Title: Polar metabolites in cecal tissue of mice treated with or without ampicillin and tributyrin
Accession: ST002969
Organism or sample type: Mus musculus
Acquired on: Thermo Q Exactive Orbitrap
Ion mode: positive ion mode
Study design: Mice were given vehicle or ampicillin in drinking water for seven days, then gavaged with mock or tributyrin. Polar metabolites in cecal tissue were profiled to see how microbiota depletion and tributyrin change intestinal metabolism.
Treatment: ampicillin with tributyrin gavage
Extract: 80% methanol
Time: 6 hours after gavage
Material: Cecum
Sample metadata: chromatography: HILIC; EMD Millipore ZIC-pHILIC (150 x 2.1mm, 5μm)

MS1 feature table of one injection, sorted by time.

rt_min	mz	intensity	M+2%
12.91	550.133	7.1e4	-
12.91	679.261	6.7e4	-
12.91	641.169	6.0e4	-
12.91	565.155	5.0e4	-
12.93	166.053	4.3e5	-
12.93	98.983	2.2e5	-
12.93	120.065	1.7e5	-
12.94	469.198	6.7e5	-
12.94	748.283	3.9e5	9
12.94	764.256	1.0e5	-
12.94	486.221	9.1e4	-
12.94	451.188	8.5e4	-
12.94	440.061	6.9e4	-
12.94	821.403	6.5e4	-
12.96	58.065	6.3e5	-
12.96	86.096	5.9e5	-
12.96	144.048	4.4e5	-
12.96	361.087	4.2e5	-
12.96	58.064	4.2e5	-
12.97	665.746	5.6e5	-
12.97	662.737	4.6e5	-
12.97	534.186	4.2e5	-
12.97	673.733	3.3e5	-
12.97	802.284	3.2e5	-
12.97	783.299	3.1e5	-
12.97	666.247	2.2e5	-
12.97	537.697	1.8e5	-
12.97	593.190	1.7e5	-
12.97	545.181	1.3e5	-
12.97	674.234	1.3e5	-
12.97	627.172	1.2e5	-
12.97	726.300	6.8e4	-
12.97	681.719	5.9e4	-
12.97	621.291	5.8e4	-
13.00	60.081	1.9e5	-
13.00	59.073	1.7e5	-
13.00	522.202	3.7e5	-
13.00	791.289	2.6e5	-
13.00	794.798	1.2e5	-
13.00	619.187	1.2e5	-
13.00	658.741	5.9e4	-
13.00	626.175	5.6e4	-
13.03	59.072	1.7e5	-
13.03	600.267	1.0e5	-
13.03	541.208	9.2e4	-
13.03	457.111	6.1e4	-
13.06	261.118	5.5e5	-
13.06	71.073	2.4e5	-
13.06	487.199	4.5e5	-
13.06	684.238	2.3e5	-
13.06	493.153	1.9e5	-
13.09	777.351	6.7e5	8
13.09	786.164	3.9e5	12
13.09	799.333	1.1e5	-
13.09	463.181	9.4e4	-
13.09	744.301	9.2e4	-
13.09	471.170	7.2e4	-
13.09	766.283	6.3e4	-
13.09	492.156	5.4e4	-
13.15	249.156	4.3e5	-
13.15	542.232	4.2e5	3
13.15	673.301	2.2e5	3
13.15	782.388	1.6e5	8
13.15	558.206	7.9e4	12
13.15	618.268	7.2e4	-
13.18	132.274	5.8e5	-
13.18	264.143	4.2e5	-
13.19	804.369	1.1e5	8
13.19	689.274	9.5e4	10
13.22	656.355	1.1e5	-
13.22	809.406	1.0e5	-
13.22	509.181	9.1e4	-
13.22	825.380	8.8e4	14
13.22	787.424	6.5e4	-
13.22	694.311	6.2e4	11
13.22	754.374	5.8e4	-
13.24	83.060	3.0e5	-
13.25	678.337	1.3e5	-
13.25	547.270	9.4e4	-
13.27	361.165	5.5e5	-
13.27	115.050	5.4e5	-
13.27	285.128	4.5e5	-
13.37	343.165	5.4e5	-
13.37	274.092	3.1e5	-
13.43	131.082	6.0e5	-
13.43	191.103	3.5e5	-
13.43	164.029	2.9e5	-
13.43	91.052	2.6e5	-
13.43	140.082	2.4e5	-
13.43	148.097	2.2e5	-
13.43	202.082	2.0e5	-
13.43	247.129	1.5e5	-
13.43	264.119	1.5e5	-
13.43	64.016	1.3e5	-
13.43	231.099	1.3e5	-
13.43	335.095	1.2e5	-
13.43	252.048	1.0e5	-
13.44	452.117	9.9e4	6
13.44	576.194	8.2e4	-
13.44	554.149	6.3e4	11
13.44	450.214	5.9e4	-
13.47	229.118	6.2e5	-
13.47	365.105	4.3e5	-
13.47	56.050	4.2e5	-
13.47	107.065	3.7e5	-
13.47	381.079	3.3e5	-
13.47	198.087	3.2e5	-
13.47	160.076	2.9e5	-
13.47	78.067	2.8e5	-
13.47	125.071	1.8e5	-
13.47	337.110	1.8e5	-
13.47	177.102	1.7e5	-
13.47	60.081	1.6e5	-
13.47	121.062	1.6e5	-
13.47	161.092	1.4e5	-
13.47	180.003	1.1e5	-
13.47	276.144	9.1e4	-
13.47	90.027	8.0e4	-
13.47	538.175	1.4e5	7
13.47	593.267	8.2e4	6
13.47	615.249	6.5e4	17
13.50	395.095	4.5e5	-
13.50	146.081	1.7e5	-
13.50	261.056	1.2e5	-
13.50	328.187	1.1e5	-
13.50	590.210	1.5e5	-
13.53	144.982	3.0e5	-
13.53	146.980	1.5e5	-
13.53	170.081	1.4e5	-
13.53	214.099	1.1e5	-
13.54	446.187	2.2e5	-
13.54	476.198	2.0e5	5
13.54	735.253	1.8e5	8
13.56	194.033	2.7e5	-
13.56	167.013	1.7e5	-
13.56	236.113	1.0e5	-
13.56	114.055	1.0e5	-
13.56	286.140	9.8e4	-
13.56	100.039	8.4e4	-
13.56	279.119	7.1e4	-
13.56	87.055	6.9e4	-
13.56	89.060	6.7e4	-
13.56	116.107	6.5e4	-
13.59	140.034	5.5e5	-
13.59	132.102	4.8e5	-
13.59	176.092	4.2e5	-
13.59	114.091	3.7e5	-
13.59	130.159	3.4e5	-
13.59	180.087	3.3e5	-
13.59	269.040	2.8e5	-
13.59	262.129	2.1e5	-
13.59	160.108	2.0e5	-
13.59	194.118	1.8e5	-
13.59	172.116	1.6e5	-
13.59	285.014	1.4e5	-
13.59	232.093	1.3e5	-
13.59	143.082	1.3e5	-
13.59	357.139	1.1e5	-
13.59	101.115	1.0e5	-
13.59	228.196	9.6e4	-
13.59	147.113	8.4e4	-
13.59	147.089	7.2e4	-
13.59	230.122	6.7e4	-
13.59	302.087	6.6e4	-
13.59	76.076	6.3e4	-
13.59	151.597	5.0e4	-
13.63	276.196	4.4e5	-
13.63	106.086	2.4e5	-
13.63	192.087	1.6e5	-
13.63	244.191	1.4e5	-
13.63	361.172	1.4e5	-
13.63	344.091	1.3e5	-
13.63	117.102	1.3e5	-
13.63	174.087	1.1e5	-
13.63	204.098	1.0e5	-
13.63	218.102	1.0e5	-
13.63	187.070	9.7e4	-
13.63	172.097	9.1e4	-
13.63	158.084	8.7e4	-
13.63	103.086	8.2e4	-
13.63	361.068	7.5e4	-
13.63	173.021	7.3e4	-
13.63	124.059	6.0e4	-
13.63	126.077	5.9e4	-
13.63	112.076	5.4e4	-
13.63	275.135	5.1e4	-
13.63	572.196	9.0e4	8
13.63	534.191	5.2e4	10
13.66	178.059	6.3e5	-
13.66	195.086	1.8e5	-
13.66	82.052	1.7e5	-
13.66	199.083	1.7e5	-
13.66	72.081	1.3e5	-
13.66	122.081	1.3e5	-
13.66	158.118	1.2e5	-
13.66	58.065	9.2e4	-
13.66	171.149	9.2e4	-
13.66	103.050	8.4e4	-
13.66	175.079	8.2e4	-
13.66	113.071	8.0e4	-
